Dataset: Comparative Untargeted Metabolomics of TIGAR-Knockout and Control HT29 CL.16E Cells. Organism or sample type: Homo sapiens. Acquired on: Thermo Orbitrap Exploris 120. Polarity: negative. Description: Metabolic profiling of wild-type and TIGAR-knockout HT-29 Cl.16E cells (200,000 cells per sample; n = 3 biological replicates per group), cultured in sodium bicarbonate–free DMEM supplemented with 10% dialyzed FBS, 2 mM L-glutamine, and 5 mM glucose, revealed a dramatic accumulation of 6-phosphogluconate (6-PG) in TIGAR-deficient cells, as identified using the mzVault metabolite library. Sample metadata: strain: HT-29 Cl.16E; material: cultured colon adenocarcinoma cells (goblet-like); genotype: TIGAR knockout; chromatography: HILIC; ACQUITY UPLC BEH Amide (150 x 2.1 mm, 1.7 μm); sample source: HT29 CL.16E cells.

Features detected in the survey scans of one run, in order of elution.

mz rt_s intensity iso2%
168.9908 321 2.7e6 -
470.9781 321 2.6e6 -
420.9955 321 1.4e6 -
488.9886 321 1.0e6 -
146.0459 321 1.0e6 -
663.0152 321 9.6e5 -
684.9972 321 9.5e5 -
432.9933 321 9.4e5 -
323.0287 321 2.4e6 -
111.0200 321 1.9e6 -
522.0418 321 1.3e6 -
259.0129 321 5.6e5 -
241.0119 321 4.8e5 -
282.0203 321 5.5e6 -
879.0991 321 3.5e6 13
453.0202 321 1.6e6 -
691.1650 321 9.3e5 -
880.1746 321 6.2e5 -
311.0287 321 5.3e5 -
643.0251 321 5.1e5 -
268.9160 321 5.1e5 -
338.9881 321 5.0e5 -
587.0297 322 3.7e6 5
335.0263 322 2.5e6 -
198.0327 322 2.2e6 -
129.0194 322 7.3e5 -
337.0350 322 5.6e5 -
667.1288 322 5.2e5 -
483.0421 322 5.4e6 -
412.9691 322 3.8e6 -
687.0624 322 1.9e6 -
543.0632 322 1.7e6 -
543.0090 322 8.5e5 -
175.0248 322 7.8e5 -
901.0809 322 6.6e5 -
649.0779 322 6.3e5 -
153.0282 322 6.0e5 -
96.9686 322 5.0e5 -
113.0357 322 4.8e6 -
453.0313 322 2.3e6 -
